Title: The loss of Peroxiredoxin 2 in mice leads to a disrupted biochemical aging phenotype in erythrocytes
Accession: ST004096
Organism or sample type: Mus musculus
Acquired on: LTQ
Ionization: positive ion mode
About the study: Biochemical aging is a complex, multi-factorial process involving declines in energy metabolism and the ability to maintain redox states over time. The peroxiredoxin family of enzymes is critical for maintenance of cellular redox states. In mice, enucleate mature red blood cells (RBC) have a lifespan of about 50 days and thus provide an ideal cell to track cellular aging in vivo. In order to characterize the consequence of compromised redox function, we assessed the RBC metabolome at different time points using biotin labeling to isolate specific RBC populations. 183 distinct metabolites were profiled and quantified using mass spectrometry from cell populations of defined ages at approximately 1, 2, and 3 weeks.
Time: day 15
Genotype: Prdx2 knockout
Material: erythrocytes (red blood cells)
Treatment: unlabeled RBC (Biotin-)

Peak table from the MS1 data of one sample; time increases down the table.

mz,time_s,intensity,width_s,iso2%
307.1,372,8.1e4,10,-
528.4,372,5.1e4,4,-
385.3,372,4.7e4,6,-
387.2,372,3.7e4,4,-
798.9,372,3.6e4,4,-
730.3,372,3.5e4,4,-
856.2,372,3.4e4,2,-
849.7,372,3.4e4,6,-
160.3,372,3.0e4,8,-
380.3,372,2.7e4,8,-
584.1,372,2.7e4,3,-
191.1,372,2.7e4,21,-
272.2,372,2.3e4,9,-
760.6,372,2.1e4,5,-
266.2,372,2.0e4,6,-
608.4,372,2.0e4,3,-
636.8,372,2.0e4,3,-
333.3,372,2.0e4,2,-
105.1,372,1.8e4,6,-
485.9,372,1.7e4,9,-
466.2,372,1.3e4,3,-
338.3,372,9.0e4,3,-
408.5,372,5.5e4,13,-
756.4,372,4.6e4,6,-
364.4,372,4.0e4,2,-
308.1,372,3.9e4,10,-
507.3,372,3.9e4,10,-
495.3,372,3.7e4,6,-
219.0,372,3.2e4,3,-
293.2,372,2.5e4,8,-
477.3,372,2.4e4,8,-
773.6,372,2.4e4,8,-
561.0,372,2.1e4,3,-
890.3,372,2.1e4,5,-
252.1,372,2.1e4,19,-
346.4,372,2.0e4,4,-
543.9,372,1.9e4,3,-
660.8,372,1.8e4,3,-
595.4,372,1.5e4,5,-
264.1,372,1.3e4,8,-
836.1,373,8.3e4,4,-
407.5,373,7.8e4,8,-
824.5,373,7.3e4,5,-
801.9,373,7.1e4,5,-
414.1,373,7.0e4,3,-
785.4,373,5.9e4,5,-
183.1,373,5.6e4,29,-
284.1,373,4.9e4,5,-
510.2,373,4.5e4,6,-
800.3,373,4.3e4,6,-
561.3,373,4.1e4,3,-
447.3,373,4.0e4,5,-
218.2,373,4.0e4,7,-
221.0,373,3.7e4,10,-
449.4,373,3.7e4,7,-
332.3,373,3.5e4,4,-
322.5,373,3.3e4,9,-
444.3,373,2.8e4,6,-
403.4,373,2.8e4,2,-
531.4,373,2.6e4,9,-
242.1,373,2.5e4,18,-
672.5,373,2.3e4,3,-
443.3,373,2.3e4,4,-
537.7,373,1.6e4,3,-
617.4,373,1.5e4,3,-
360.4,373,8.8e4,4,-
689.4,373,7.9e4,2,-
431.3,373,7.6e4,5,-
839.0,373,7.2e4,4,-
179.1,373,7.1e4,10,-
505.4,373,6.5e4,3,-
445.3,373,5.9e4,4,-
432.5,373,5.9e4,3,-
453.3,373,5.8e4,7,-
429.0,373,5.3e4,2,-
745.5,373,5.0e4,7,-
212.1,373,4.7e4,19,-
415.2,373,4.0e4,2,-
319.8,373,3.7e4,6,-
383.4,373,3.6e4,12,-
914.2,373,3.5e4,8,-
533.5,373,3.4e4,4,-
389.3,373,3.3e4,6,-
747.4,373,3.1e4,8,-
301.0,373,3.1e4,3,-
239.1,373,3.0e4,17,-
368.3,373,3.0e4,8,-
281.2,373,2.8e4,8,-
873.3,373,2.8e4,10,-
282.2,373,2.8e4,4,-
502.1,373,2.8e4,4,-
475.1,373,2.8e4,3,-
314.1,373,2.7e4,5,-
554.1,373,2.3e4,5,-
521.6,373,2.2e4,4,-
132.2,373,2.2e4,4,-
292.1,373,2.1e4,7,-
371.5,373,2.1e4,4,-
248.1,373,2.0e4,5,-
381.1,373,2.0e4,6,-
